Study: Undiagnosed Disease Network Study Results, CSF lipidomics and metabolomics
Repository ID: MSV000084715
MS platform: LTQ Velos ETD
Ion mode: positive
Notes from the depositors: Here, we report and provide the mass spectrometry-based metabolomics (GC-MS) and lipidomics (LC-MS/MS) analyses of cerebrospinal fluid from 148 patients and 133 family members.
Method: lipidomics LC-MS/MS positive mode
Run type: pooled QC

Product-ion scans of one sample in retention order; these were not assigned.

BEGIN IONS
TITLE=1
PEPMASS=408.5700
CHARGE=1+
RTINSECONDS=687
109.1021 100
108.0959 46
348.2582 36
366.2686 9
349.2628 4
107.0934 2
98.9754 2
END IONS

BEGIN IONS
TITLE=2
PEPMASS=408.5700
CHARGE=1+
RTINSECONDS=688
109.0754 100
348.4131 54
108.0879 52
390.3870 38
391.2257 32
349.2567 29
138.1053 23
347.7633 17
295.1012 12
296.1324 9
350.2787 8
400.3197 8
321.3125 7
351.1481 6
373.2377 5
166.9078 5
265.1542 4
366.3455 4
END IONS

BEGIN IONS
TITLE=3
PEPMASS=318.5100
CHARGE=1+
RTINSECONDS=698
300.9275 100
157.0766 57
168.9132 43
108.1468 42
278.3290 20
221.0819 18
243.1560 15
231.1635 15
121.1298 13
283.1923 11
260.1785 10
137.1740 9
136.0881 9
135.1053 8
230.2648 8
END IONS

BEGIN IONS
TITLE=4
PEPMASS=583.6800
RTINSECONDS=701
565.3778 100
525.7510 99
524.8708 87
523.2570 76
547.2832 69
566.4486 50
493.3685 37
219.2265 35
495.3294 32
499.1346 30
574.8023 28
455.1549 25
381.3076 24
293.1996 23
509.3258 23
453.1958 22
540.0130 19
553.3626 19
END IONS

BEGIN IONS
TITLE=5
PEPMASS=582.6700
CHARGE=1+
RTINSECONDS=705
565.3455 100
564.3441 54
523.3608 51
524.4363 47
522.3449 42
496.9916 31
547.2676 27
525.2596 27
576.5958 26
495.3380 22
526.2603 21
498.0031 20
433.1414 19
538.1862 17
546.4669 17
521.3000 17
355.3269 16
573.6136 16
END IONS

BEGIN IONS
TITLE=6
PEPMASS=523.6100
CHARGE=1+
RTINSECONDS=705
206.1119 100
205.1058 80
164.1235 59
224.1450 56
163.1173 49
223.1388 24
207.1180 20
204.0996 11
505.6052 7
191.1123 6
133.0844 5
192.0965 5
504.5979 5
192.1186 5
162.1111 4
164.1017 4
163.0951 4
191.0903 4
END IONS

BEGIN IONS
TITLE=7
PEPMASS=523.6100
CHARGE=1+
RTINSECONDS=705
224.1710 100
490.6856 75
505.6794 54
223.1588 48
504.6795 42
206.1521 42
205.1571 36
462.6616 32
207.1213 10
164.1465 10
163.1169 8
503.6856 6
492.2667 6
204.1510 5
225.1854 3
489.7596 3
464.2817 2
191.1548 2
END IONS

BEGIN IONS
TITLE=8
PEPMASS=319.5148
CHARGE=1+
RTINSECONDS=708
301.3271 100
95.1197 14
109.0745 14
123.1170 10
249.2111 9
81.0922 9
151.1892 9
137.1170 8
135.1412 8
121.1029 7
165.1713 7
263.2004 7
205.2372 6
235.2001 6
221.1990 5
175.1985 5
207.1734 4
189.1838 4
END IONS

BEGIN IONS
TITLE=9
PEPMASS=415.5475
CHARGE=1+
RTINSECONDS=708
115.0647 100
116.0871 1
END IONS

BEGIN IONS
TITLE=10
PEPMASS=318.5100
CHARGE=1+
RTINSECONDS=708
95.1198 100
111.1482 82
316.0482 36
180.8389 29
286.9190 29
226.7374 28
149.0144 26
286.9571 25
96.0422 21
END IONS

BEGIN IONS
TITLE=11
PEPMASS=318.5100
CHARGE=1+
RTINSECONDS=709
301.2182 100
95.0951 30
157.1437 21
263.2600 13
109.1294 12
81.1056 12
111.1243 12
165.1990 11
175.1733 10
149.1256 9
191.2044 8
151.1445 8
249.3117 7
121.1318 7
205.2234 7
99.0693 7
277.1987 6
235.2717 6
END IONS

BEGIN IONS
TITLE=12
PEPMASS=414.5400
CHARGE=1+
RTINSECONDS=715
115.0727 100
146.0929 26
147.0965 8
301.1419 5
114.0665 4
104.0707 3
302.1453 3
189.0165 2
128.0822 2
END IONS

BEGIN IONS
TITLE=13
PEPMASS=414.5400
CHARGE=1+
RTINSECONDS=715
115.0372 100
397.2707 4
302.2440 3
301.3398 3
146.1308 3
396.3498 2
355.2475 1
147.1514 1
END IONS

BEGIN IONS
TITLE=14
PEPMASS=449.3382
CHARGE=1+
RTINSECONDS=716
431.2755 100
389.1723 27
393.3097 20
432.2314 18
413.2469 16
391.1844 15
417.4462 14
405.0923 11
291.1200 10
387.3653 9
421.4458 8
414.2815 7
390.0587 7
290.1350 7
361.3529 6
377.3076 6
319.2540 6
349.1551 6
END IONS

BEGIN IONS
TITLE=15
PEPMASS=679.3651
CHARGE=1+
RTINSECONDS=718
662.5180 100
661.5610 66
619.6732 29
614.6880 25
621.8238 25
375.2871 19
505.2718 15
605.3603 15
452.4514 14
393.2918 13
633.8522 12
411.2030 12
593.8840 12
296.3172 11
403.1339 11
663.1359 10
368.3710 9
647.5654 8
END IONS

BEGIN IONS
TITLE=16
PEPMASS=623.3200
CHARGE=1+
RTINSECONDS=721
623.3178 100
434.1585 16
435.1606 12
433.1550 7
147.1171 2
378.0963 2
244.9982 2
377.0934 2
148.1205 1
567.2538 1
296.1141 1
379.0985 1
322.0322 1
224.0565 1
189.1648 1
246.0012 1
297.1162 1
511.1849 1
END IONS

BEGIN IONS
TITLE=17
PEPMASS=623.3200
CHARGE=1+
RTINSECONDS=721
567.3028 100
511.2404 30
566.2640 28
510.2700 16
272.2321 9
434.1988 8
336.2472 8
337.2274 7
271.2090 6
242.2398 6
273.2296 6
335.2062 5
241.2537 5
433.2056 4
435.2032 4
243.1932 3
455.1993 3
280.1230 3
END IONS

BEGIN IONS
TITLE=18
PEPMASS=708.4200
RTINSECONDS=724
708.4141 100
648.2812 39
691.5493 30
612.4951 27
621.4635 25
690.6789 21
649.7153 18
623.4834 15
689.9081 15
577.7988 11
622.6470 11
672.2938 9
408.3030 9
608.2488 9
650.5817 8
662.5089 7
538.6676 7
640.8284 6
END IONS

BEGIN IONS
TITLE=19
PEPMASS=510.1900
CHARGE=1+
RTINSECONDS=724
237.0801 100
239.0766 77
223.0524 40
510.1902 35
238.0809 34
224.0557 33
454.1276 30
280.1192 10
279.1150 8
453.1243 8
398.0630 6
241.0627 5
298.1309 4
242.0669 4
313.0984 4
297.1222 3
397.0618 3
458.4796 2
END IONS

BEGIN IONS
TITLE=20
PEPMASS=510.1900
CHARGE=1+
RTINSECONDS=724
461.1200 100
454.1512 21
239.1086 12
237.1358 10
238.1194 4
453.1961 4
493.3965 2
461.7579 2
313.1193 2
280.2119 2
223.1053 2
END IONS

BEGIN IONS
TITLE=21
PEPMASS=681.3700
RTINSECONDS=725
622.3651 100
621.3341 81
673.0228 69
663.3810 55
623.4839 23
551.3452 20
607.3398 17
620.3818 16
596.1724 16
593.4137 16
664.3585 16
637.2480 15
500.2934 15
642.9681 13
581.3079 12
645.2880 12
379.2866 12
495.2494 11
END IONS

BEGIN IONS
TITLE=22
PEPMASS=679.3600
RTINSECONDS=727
661.5093 100
662.4599 87
549.4842 28
660.2442 26
621.3112 26
615.7770 24
381.0372 18
643.7451 16
670.8245 16
635.3022 16
251.1844 14
619.1616 14
593.2706 13
594.3046 12
663.0854 11
619.9024 11
559.4785 10
469.2589 9
END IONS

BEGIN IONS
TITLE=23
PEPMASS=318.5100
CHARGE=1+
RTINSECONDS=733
301.1446 100
157.1241 29
300.0784 18
98.9954 15
282.7365 13
97.1209 12
169.1613 10
243.2466 9
203.0746 8
115.1226 7
123.1056 7
255.2899 7
261.2045 6
159.0892 5
258.0633 5
259.1156 4
237.0023 4
233.0738 4
END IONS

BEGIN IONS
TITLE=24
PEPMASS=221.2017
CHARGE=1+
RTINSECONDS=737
203.1341 100
161.1505 24
175.1695 22
179.2003 22
163.1610 19
204.1165 15
193.2231 13
165.1738 12
125.1070 9
123.1427 6
99.1129 5
113.1108 4
133.1392 4
END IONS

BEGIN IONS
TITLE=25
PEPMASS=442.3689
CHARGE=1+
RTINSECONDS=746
442.3692 100
424.3183 92
425.3101 60
369.1880 34
382.2355 28
357.1159 26
313.1959 21
383.2411 15
311.2826 14
121.9654 13
407.2269 11
354.2604 10
385.3257 10
384.2270 10
406.2835 9
379.1801 8
397.4737 7
316.3930 7
END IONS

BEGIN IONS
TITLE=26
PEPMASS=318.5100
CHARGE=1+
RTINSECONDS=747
301.1487 100
157.0093 41
97.0862 16
99.1049 15
169.2163 11
283.1797 11
300.1638 11
101.1143 10
258.2404 9
115.1230 7
243.1138 6
125.1172 6
203.1759 5
180.9704 5
231.0086 4
183.1504 4
272.1606 4
155.1731 4
END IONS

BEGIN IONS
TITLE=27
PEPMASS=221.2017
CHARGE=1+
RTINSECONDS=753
203.2036 100
163.2023 17
165.1539 16
179.1965 14
204.1890 11
164.1653 9
111.1326 7
133.0518 7
149.1113 6
147.1652 4
151.0622 4
138.1390 3
189.1904 3
161.9864 3
END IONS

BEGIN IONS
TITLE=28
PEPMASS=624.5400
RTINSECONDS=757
467.3765 100
327.1966 51
607.4915 27
273.2696 9
606.3251 7
177.1934 6
221.0973 5
133.1027 5
539.2137 3
564.3356 3
615.6765 3
229.2144 3
309.2635 3
468.1405 2
283.1373 2
223.1828 2
423.4022 2
265.2339 2
END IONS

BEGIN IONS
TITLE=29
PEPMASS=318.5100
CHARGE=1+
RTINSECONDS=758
301.1777 100
157.0602 40
99.0800 19
111.0850 18
95.1183 16
169.1503 14
243.1128 13
255.1442 8
283.1712 7
159.1599 6
177.1543 5
113.0781 5
137.1316 5
215.2167 5
221.2247 5
115.1250 5
165.1756 4
267.3343 4
END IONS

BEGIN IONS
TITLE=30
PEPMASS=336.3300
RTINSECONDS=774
319.3245 100
301.3279 35
240.2873 5
226.2294 5
212.2179 4
318.3542 4
280.3476 3
198.2534 3
184.1807 3
266.3201 3
254.2751 3
221.2508 3
224.2291 3
142.1760 2
210.2028 2
182.1820 2
205.2322 2
151.1049 1
END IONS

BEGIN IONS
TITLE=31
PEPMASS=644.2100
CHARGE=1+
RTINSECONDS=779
595.1536 100
373.0428 28
609.1383 21
594.5409 20
447.0720 19
371.0718 17
627.4153 15
372.0520 11
357.0499 10
223.0121 8
355.0582 7
593.4240 6
446.2377 6
626.3024 6
579.1036 5
225.0444 5
445.0749 5
559.1682 4
END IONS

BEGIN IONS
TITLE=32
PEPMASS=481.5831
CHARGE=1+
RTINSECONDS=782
181.0989 100
121.0661 26
463.4707 6
120.0614 4
423.2651 2
182.2028 2
163.1334 2
462.8320 1
END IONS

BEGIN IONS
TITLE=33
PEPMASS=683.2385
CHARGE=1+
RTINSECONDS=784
623.1899 100
625.2696 57
664.9324 55
598.2045 40
665.6591 38
627.3345 29
674.1309 29
639.2461 27
553.4327 24
647.3935 23
365.0477 21
624.1404 20
599.0114 20
439.3021 19
381.2090 19
649.3824 18
539.2462 18
536.9719 17
END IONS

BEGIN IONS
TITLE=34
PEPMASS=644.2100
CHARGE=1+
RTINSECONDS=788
133.0862 100
148.9731 49
312.3857 44
110.0123 44
154.8798 41
594.7443 41
401.9806 39
END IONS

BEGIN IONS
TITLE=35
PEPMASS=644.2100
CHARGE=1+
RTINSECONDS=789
627.4460 100
595.0480 33
583.7949 28
609.3050 25
459.3192 24
626.4782 21
559.0432 17
586.0747 16
625.5957 13
600.1706 13
635.8122 12
584.5747 10
586.8268 9
605.6270 8
371.1267 8
581.4279 8
514.2043 7
447.1857 7
END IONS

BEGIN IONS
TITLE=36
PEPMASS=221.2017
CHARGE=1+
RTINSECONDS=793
203.1588 100
163.0802 23
161.1201 19
175.1870 15
193.2279 14
204.0302 11
177.2208 10
164.1062 9
109.1475 8
133.1226 7
137.1213 7
136.1444 7
165.0709 6
121.0268 6
189.1046 4
139.0969 4
107.1386 4
124.0415 3
END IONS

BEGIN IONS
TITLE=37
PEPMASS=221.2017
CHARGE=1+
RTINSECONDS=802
203.1798 100
175.1545 26
179.1958 24
204.1552 16
165.0925 13
161.1738 13
159.1668 12
164.1375 9
125.0624 8
177.1857 7
137.1756 6
189.1358 6
111.0626 5
136.1761 5
185.2346 4
END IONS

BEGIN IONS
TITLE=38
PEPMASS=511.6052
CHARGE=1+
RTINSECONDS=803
451.2126 100
493.3846 82
453.2372 65
494.4005 54
397.2971 25
492.7137 22
311.2115 20
267.1249 19
423.3782 19
381.2169 18
437.3060 17
321.1126 17
339.2371 16
353.2133 14
365.3922 14
466.7923 12
425.2216 12
450.1386 12
END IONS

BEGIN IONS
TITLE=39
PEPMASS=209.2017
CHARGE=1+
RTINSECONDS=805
209.2050 100
191.1001 59
182.1994 28
149.0335 25
192.1700 19
152.1270 19
167.1143 16
139.0731 15
153.2014 9
124.1621 8
163.1061 7
135.0768 5
181.1578 4
173.1980 4
166.1798 3
151.1285 2
123.0849 2
177.1820 1
END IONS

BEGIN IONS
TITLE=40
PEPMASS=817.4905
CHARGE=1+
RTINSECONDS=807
282.9700 100
535.4680 29
557.4765 28
575.4894 5
265.0296 3
799.4986 2
547.2639 2
609.3774 1
203.1288 1
END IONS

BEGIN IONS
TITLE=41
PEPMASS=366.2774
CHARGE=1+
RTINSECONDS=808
121.0131 100
211.1694 31
229.1945 15
348.3044 6
89.0080 5
349.1851 2
306.1732 2
193.2333 1
123.1191 1
308.2635 1
330.3074 1
END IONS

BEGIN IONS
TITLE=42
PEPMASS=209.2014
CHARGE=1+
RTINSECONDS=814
191.1335 100
149.0539 37
182.1836 33
139.0721 32
167.0883 26
152.1085 21
151.0678 18
153.1647 9
181.2291 8
124.1466 7
164.9851 6
173.1627 5
125.1032 3
177.1672 3
167.9371 3
133.0809 2
186.0406 2
111.1506 1
END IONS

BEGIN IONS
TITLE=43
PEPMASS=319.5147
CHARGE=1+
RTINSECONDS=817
301.2422 100
302.1784 46
287.3011 24
283.3403 18
259.2737 15
275.2045 14
261.2489 13
263.3011 10
303.3110 10
273.1975 10
165.2132 8
156.8252 8
260.2781 8
277.2276 8
158.1647 7
181.2329 7
235.2418 6
177.2075 6
END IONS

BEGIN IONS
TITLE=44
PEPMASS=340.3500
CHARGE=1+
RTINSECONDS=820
322.3898 100
323.3668 77
304.3792 50
305.3618 39
241.2551 4
255.2824 4
303.3607 4
283.3158 3
199.2473 3
95.0509 3
185.2050 3
198.2159 3
171.2013 3
142.1357 2
150.1543 2
178.2255 2
109.1180 2
184.1938 2
END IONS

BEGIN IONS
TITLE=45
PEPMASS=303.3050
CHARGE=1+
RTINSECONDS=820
135.1046 100
149.1571 95
163.1537 70
177.1928 57
121.1070 47
191.1989 44
205.1890 40
247.2441 39
219.2319 37
233.2175 34
109.1406 28
221.2319 28
207.1986 28
95.0792 27
81.0903 26
123.0996 25
137.1158 20
261.2814 18
END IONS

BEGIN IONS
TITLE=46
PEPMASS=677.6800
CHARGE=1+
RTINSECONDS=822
339.3554 100
338.3530 50
340.3251 50
322.2880 3
323.2975 2
340.9350 2
321.3958 1
END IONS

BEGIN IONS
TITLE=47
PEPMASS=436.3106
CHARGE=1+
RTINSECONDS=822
376.2899 100
436.3114 86
394.3004 19
98.9755 4
END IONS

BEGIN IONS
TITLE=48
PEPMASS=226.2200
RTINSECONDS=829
209.2031 100
191.1829 51
166.1381 13
100.1398 13
208.1718 10
141.1714 8
142.0986 5
114.1264 5
128.1701 5
150.1393 5
170.1988 4
121.1508 3
168.2190 2
180.2320 2
125.1142 2
165.1429 2
126.1427 1
169.2038 1
END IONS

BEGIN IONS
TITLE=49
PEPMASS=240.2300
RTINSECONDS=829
223.2290 100
205.2249 53
181.1920 12
100.1116 10
222.2238 6
128.1400 4
142.0950 4
156.1574 4
141.1460 4
180.1488 3
123.0423 3
170.2124 3
184.1951 3
135.0755 3
114.1348 3
149.1563 3
164.1445 3
182.2048 2
END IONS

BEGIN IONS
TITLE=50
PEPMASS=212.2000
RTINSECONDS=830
195.1781 100
177.2195 44
86.1220 22
194.1025 13
152.1252 10
114.1323 7
170.2130 6
166.1196 4
137.1243 4
154.1586 3
142.1560 3
127.1122 3
148.1778 3
156.1212 2
136.1383 2
107.0900 2
57.8991 2
150.0434 2
END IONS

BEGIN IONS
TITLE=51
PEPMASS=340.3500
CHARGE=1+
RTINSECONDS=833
323.3403 100
305.3297 47
322.3906 20
304.3647 9
303.3513 4
242.3067 3
284.2979 3
270.2900 3
256.2374 3
213.1978 3
241.2613 3
255.2901 3
185.2169 2
227.2158 2
95.1165 2
136.0666 2
97.0760 2
164.1807 1
END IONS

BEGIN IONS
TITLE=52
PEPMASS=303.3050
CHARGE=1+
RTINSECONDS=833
135.1106 100
149.1252 88
163.2033 60
177.1373 56
121.1471 44
247.2775 42
191.1626 38
219.2008 38
205.1907 37
109.1161 28
95.1121 28
221.2497 26
285.1495 20
261.2425 18
81.1127 18
193.2384 18
165.1826 13
107.0816 12
END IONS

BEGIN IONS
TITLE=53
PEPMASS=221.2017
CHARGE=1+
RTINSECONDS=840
203.1416 100
179.1305 27
175.2049 22
204.1445 19
133.1394 12
125.0718 11
136.0460 10
177.1988 9
137.1834 6
164.9660 6
113.1267 5
178.0953 5
176.1367 4
152.0760 3
END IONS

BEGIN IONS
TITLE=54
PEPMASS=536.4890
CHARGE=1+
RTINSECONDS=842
379.2904 100
519.2422 52
239.0989 36
133.0753 5
273.2158 5
503.0488 3
221.1042 3
378.3233 2
281.1518 2
477.1133 2
476.2477 2
451.1072 2
527.9845 2
177.1435 2
478.2409 2
520.0474 1
501.3617 1
229.1739 1
END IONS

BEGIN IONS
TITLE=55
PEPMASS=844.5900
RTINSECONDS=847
788.4982 100
626.2669 37
787.4371 23
732.2788 15
805.7277 13
827.2095 12
782.2859 12
770.5692 8
582.3101 8
641.1177 7
566.9389 7
643.9671 7
813.0712 6
728.6362 6
824.2053 6
723.3735 6
370.3004 6
644.5837 6
END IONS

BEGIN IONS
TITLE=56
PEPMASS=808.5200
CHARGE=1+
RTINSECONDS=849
808.5158 100
371.1779 17
370.1748 17
589.3455 12
590.3484 9
152.0071 9
372.1802 5
219.1749 5
241.1569 4
588.3428 4
220.1782 3
242.1603 3
153.0112 1
221.1812 1
243.1639 1
END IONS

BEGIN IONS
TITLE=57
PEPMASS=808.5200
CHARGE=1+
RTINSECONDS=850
589.3751 100
590.3605 47
588.3589 39
370.1667 34
371.1622 31
372.1813 8
241.1875 5
242.1665 4
END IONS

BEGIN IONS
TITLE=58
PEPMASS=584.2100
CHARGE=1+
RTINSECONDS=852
237.0802 100
239.0767 54
238.0808 33
313.0964 6
311.0989 6
312.0998 3
163.0609 2
357.0679 1
END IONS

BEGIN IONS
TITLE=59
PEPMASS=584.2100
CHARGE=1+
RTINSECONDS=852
535.1896 100
237.1228 16
534.3995 16
239.0824 10
238.0979 6
373.1160 5
533.3339 2
371.1472 2
313.1261 2
372.1160 2
311.1815 2
END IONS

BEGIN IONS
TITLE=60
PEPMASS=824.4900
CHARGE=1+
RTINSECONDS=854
606.3177 100
605.3311 72
767.5806 17
604.3998 15
768.5297 14
739.0822 13
806.6170 9
766.3514 9
765.5165 9
568.2057 7
764.1172 7
807.6822 6
184.0749 5
END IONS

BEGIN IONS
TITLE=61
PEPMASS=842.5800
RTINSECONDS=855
783.0651 100
748.4454 89
652.9919 82
714.4998 75
781.9400 70
516.9379 70
485.2562 65
610.3627 62
649.1675 62
553.9980 55
579.3568 54
671.4123 50
736.7400 48
706.1542 37
692.0490 35
411.2879 31
513.4206 30
600.5988 29
END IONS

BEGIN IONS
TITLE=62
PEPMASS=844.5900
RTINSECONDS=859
808.5463 100
759.9606 90
626.3960 82
826.8796 74
734.9423 63
759.0507 52
584.3890 48
809.5621 43
781.3137 42
566.4105 39
644.3865 39
827.7488 37
798.5702 37
826.1898 35
608.7476 34
784.4777 34
788.5887 33
714.5350 33
END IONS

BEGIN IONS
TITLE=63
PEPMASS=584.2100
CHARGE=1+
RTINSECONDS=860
237.0800 100
239.0766 55
238.0807 31
313.0961 7
311.0986 5
312.0982 2
163.0611 1
END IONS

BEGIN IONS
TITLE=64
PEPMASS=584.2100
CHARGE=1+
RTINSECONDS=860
535.1909 100
237.0959 13
239.1440 10
534.5083 10
238.1134 6
373.2113 4
533.6479 3
311.1474 2
371.0719 2
313.1547 1
567.4744 1
372.0845 1
END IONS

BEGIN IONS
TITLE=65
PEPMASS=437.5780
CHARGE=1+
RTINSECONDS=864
419.2782 100
101.0500 81
420.4973 81
377.1441 43
110.1422 27
154.1811 21
379.2355 17
401.4785 15
349.1331 14
393.2508 12
337.2605 9
323.1778 8
267.2888 8
403.2310 8
363.4034 8
301.3152 8
307.1034 7
391.3066 7
END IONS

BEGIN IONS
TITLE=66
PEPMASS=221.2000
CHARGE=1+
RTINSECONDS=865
203.1793 100
175.2116 26
163.1445 25
161.1301 19
179.1659 16
111.1291 10
165.1848 9
203.9957 8
109.0924 8
151.1203 7
133.1732 5
127.1297 4
153.0690 3
189.1487 3
219.2018 3
END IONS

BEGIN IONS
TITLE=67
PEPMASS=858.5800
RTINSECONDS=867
773.2463 100
840.3478 73
781.6307 62
841.2573 49
814.5280 47
800.5156 44
721.5732 39
283.0015 38
813.1852 32
776.3623 32
741.9863 30
684.5302 30
823.5518 28
798.3944 27
824.2876 27
799.5111 26
801.1946 26
527.4588 25
END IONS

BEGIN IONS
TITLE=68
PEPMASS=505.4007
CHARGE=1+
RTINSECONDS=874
497.0454 100
487.2892 77
488.3090 63
445.1415 49
447.2698 25
407.2771 22
417.2850 17
375.2785 11
421.1140 11
473.3437 9
462.0444 9
385.4624 9
311.2034 8
469.2903 8
418.7238 8
428.3957 8
460.7168 8
431.2556 7
END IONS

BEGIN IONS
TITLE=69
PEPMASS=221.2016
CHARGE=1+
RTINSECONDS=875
203.1921 100
175.1992 36
163.1968 20
204.1812 12
165.1056 10
161.1386 9
164.0881 8
111.1465 6
161.9117 6
151.1087 5
159.1721 4
136.1442 4
153.1152 3
212.2618 3
125.1116 3
END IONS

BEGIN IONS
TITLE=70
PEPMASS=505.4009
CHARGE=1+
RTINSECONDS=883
487.3269 100
496.8431 84
488.3317 76
497.4624 50
445.1414 31
447.1653 30
421.1053 20
419.9879 16
462.2862 15
431.2482 14
460.4902 13
459.2871 12
417.0786 11
469.4565 10
427.2328 9
446.1241 9
443.4467 9
354.9520 8
END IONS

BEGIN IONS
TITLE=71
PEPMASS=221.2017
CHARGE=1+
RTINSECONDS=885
203.1219 100
163.1641 22
204.2297 18
193.1282 12
125.0024 12
179.1288 11
147.1717 6
177.2233 5
109.1224 3
105.1241 3
135.1732 3
END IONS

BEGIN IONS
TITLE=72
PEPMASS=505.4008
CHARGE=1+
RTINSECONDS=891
487.2976 100
488.2285 46
496.9212 40
445.2751 29
497.5292 23
375.3385 20
447.3931 18
385.2679 17
446.3346 15
470.3407 13
417.3793 12
338.1875 12
283.0964 11
377.0400 11
223.2364 10
421.2013 10
431.2771 9
349.3513 9
END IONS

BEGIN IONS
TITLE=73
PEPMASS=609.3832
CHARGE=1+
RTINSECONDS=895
591.1803 100
419.2527 77
475.2369 68
549.1653 67
551.4135 41
592.4044 32
553.4314 25
479.2904 22
363.2500 20
573.1797 13
564.8752 12
524.0829 11
489.3458 10
435.3498 10
535.3190 9
521.1743 9
477.3069 8
550.1315 8
END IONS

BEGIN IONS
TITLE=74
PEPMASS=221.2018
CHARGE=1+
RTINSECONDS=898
203.0881 100
175.0809 33
163.0471 26
161.1466 19
179.2084 17
165.2044 15
204.2515 14
113.1515 10
159.1281 8
193.1913 7
137.1442 7
162.0721 7
123.0868 6
125.1221 6
99.0343 5
177.1853 5
149.1508 5
118.9348 4
END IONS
